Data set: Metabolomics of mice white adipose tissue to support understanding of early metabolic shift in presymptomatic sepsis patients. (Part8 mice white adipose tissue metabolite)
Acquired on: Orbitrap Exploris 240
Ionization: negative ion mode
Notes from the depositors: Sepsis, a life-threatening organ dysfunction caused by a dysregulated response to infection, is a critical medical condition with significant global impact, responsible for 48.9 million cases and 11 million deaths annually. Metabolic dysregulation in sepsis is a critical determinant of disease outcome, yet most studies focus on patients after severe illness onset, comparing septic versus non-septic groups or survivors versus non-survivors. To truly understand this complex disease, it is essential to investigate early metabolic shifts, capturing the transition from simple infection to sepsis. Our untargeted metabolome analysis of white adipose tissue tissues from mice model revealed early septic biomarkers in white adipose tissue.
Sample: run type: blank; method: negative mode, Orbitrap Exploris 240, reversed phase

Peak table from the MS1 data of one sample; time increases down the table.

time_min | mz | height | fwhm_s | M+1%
12.00 | 493.820 | 3.2e4 | 5 | -
12.00 | 748.723 | 3.0e4 | 6 | -
12.00 | 756.740 | 3.0e4 | 14 | -
12.00 | 488.808 | 2.7e4 | 24 | -
12.01 | 246.908 | 3.8e4 | 6 | -
12.01 | 517.779 | 3.3e4 | 19 | -
12.01 | 292.883 | 3.3e4 | 12 | -
12.01 | 191.937 | 3.0e4 | 7 | -
12.02 | 114.949 | 4.5e4 | 15 | -
12.02 | 199.851 | 4.5e4 | 22 | -
12.02 | 201.867 | 4.2e4 | 34 | -
12.02 | 244.884 | 4.1e4 | 16 | -
12.02 | 550.799 | 3.8e4 | 23 | -
12.02 | 236.920 | 3.2e4 | 22 | -
12.02 | 168.836 | 2.9e4 | 5 | -
12.02 | 385.163 | 2.8e4 | 5 | -
12.02 | 260.981 | 2.8e4 | 5 | -
12.02 | 532.789 | 2.7e4 | 7 | -
12.03 | 394.817 | 3.5e4 | 5 | -
12.03 | 318.891 | 3.4e4 | 11 | -
12.03 | 193.997 | 3.4e4 | 7 | -
12.03 | 324.908 | 2.9e4 | 8 | -
12.03 | 199.894 | 2.5e4 | 8 | -
12.04 | 462.878 | 6.1e4 | 6 | -
12.04 | 187.873 | 3.6e4 | 13 | -
12.04 | 184.890 | 3.5e4 | 17 | -
12.04 | 355.850 | 3.1e4 | 13 | -
12.04 | 328.891 | 3.0e4 | 7 | -
12.05 | 508.875 | 5.4e4 | 36 | -
12.05 | 327.906 | 3.5e4 | 18 | -
12.05 | 256.921 | 3.5e4 | 3 | -
12.05 | 692.742 | 2.5e4 | 5 | -
12.06 | 356.130 | 4.8e4 | 5 | -
12.06 | 170.833 | 3.7e4 | 18 | -
12.06 | 535.807 | 3.7e4 | 8 | -
12.07 | 384.935 | 4.3e4 | 43 | -
12.07 | 450.842 | 3.5e4 | 16 | -
12.07 | 214.880 | 3.4e4 | 5 | -
12.07 | 321.872 | 3.2e4 | 40 | -
12.07 | 538.826 | 3.2e4 | 6 | -
